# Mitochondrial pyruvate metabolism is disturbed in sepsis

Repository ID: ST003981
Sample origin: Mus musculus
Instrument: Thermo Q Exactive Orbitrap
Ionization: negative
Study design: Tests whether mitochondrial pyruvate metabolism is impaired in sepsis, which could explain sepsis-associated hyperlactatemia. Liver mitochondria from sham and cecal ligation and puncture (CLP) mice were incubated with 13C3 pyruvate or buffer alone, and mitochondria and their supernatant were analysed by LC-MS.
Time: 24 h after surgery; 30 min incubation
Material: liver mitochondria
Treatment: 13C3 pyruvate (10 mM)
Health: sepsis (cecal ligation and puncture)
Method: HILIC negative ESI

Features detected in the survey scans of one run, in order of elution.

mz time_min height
208.950 0.78 6.6e6
238.968 0.78 6.4e6
191.983 0.78 1.6e6
157.016 0.78 8.3e5
233.866 0.79 7.5e6
177.968 0.79 5.7e6
232.869 0.79 4.4e6
220.959 0.79 2.7e6
101.061 0.79 5.5e5
143.035 0.80 1.6e6
125.024 0.80 1.3e6
141.017 0.81 6.4e6
271.939 0.83 3.6e6
161.045 0.84 5.6e6
257.924 0.85 4.8e5
236.970 0.91 1.4e7
101.024 0.91 3.2e6
166.087 0.91 2.0e6
131.035 0.91 1.9e6
115.040 0.91 1.4e6
207.967 0.91 7.9e5
145.050 0.91 6.6e5
72.009 0.91 6.0e5
291.987 0.91 5.0e5
201.025 0.92 1.5e6
114.056 0.93 5.5e6
155.002 0.94 1.7e6
316.977 0.95 4.9e6
130.944 0.95 4.7e6
113.024 0.95 2.4e6
90.019 0.95 1.9e6
121.029 0.95 1.3e6
127.040 0.95 1.2e6
235.978 0.95 1.1e6
302.961 0.95 8.3e5
317.975 0.96 8.8e6
399.978 0.96 4.1e6
398.980 0.96 2.7e6
400.976 0.96 8.8e5
297.025 0.96 7.5e5
385.962 0.96 6.4e5
112.985 0.96 5.3e5
480.984 0.97 1.7e6
563.985 0.97 1.2e6
237.004 0.97 8.3e5
562.988 0.97 8.3e5
467.966 0.97 6.5e5
482.979 0.97 4.9e5
127.001 0.98 9.5e6
481.982 0.98 3.8e6
645.988 0.98 8.7e5
169.048 0.98 7.2e5
644.990 0.98 6.2e5
727.990 0.98 5.6e5
122.025 0.98 1.3e6
291.006 0.99 4.8e6
209.004 0.99 2.0e6
141.014 0.99 1.5e6
99.009 0.99 1.1e6
147.020 0.99 5.7e5
373.008 1.00 4.9e6
212.074 1.01 1.5e7
387.012 1.01 5.1e5
537.016 1.02 3.0e6
783.023 1.02 1.2e6
954.033 1.02 5.1e5
839.042 1.02 4.9e5
455.012 1.03 3.6e6
701.021 1.03 2.7e6
619.019 1.03 2.5e6
879.542 1.03 9.3e5
865.025 1.03 9.1e5
305.012 1.03 6.5e5
292.009 1.03 4.9e5
389.028 1.04 1.2e6
374.012 1.04 5.2e5
756.539 1.05 7.2e5
797.540 1.06 1.1e6
920.542 1.06 9.5e5
961.543 1.06 9.4e5
99.009 1.06 9.3e5
180.083 1.06 5.9e5
1002.543 1.06 5.4e5
456.015 1.06 5.0e5
790.031 1.06 4.8e5
797.038 1.07 1.5e7
879.040 1.07 7.4e6
961.041 1.07 5.1e6
201.025 1.07 1.9e6
127.996 1.07 1.2e6
1002.042 1.07 9.4e5
977.015 1.07 8.1e5
715.538 1.07 7.7e5
805.025 1.07 7.1e5
831.032 1.07 7.0e5
947.026 1.07 6.5e5
529.037 1.07 5.8e5
88.563 1.07 4.8e5
402.998 1.08 3.5e6
567.006 1.08 3.4e6
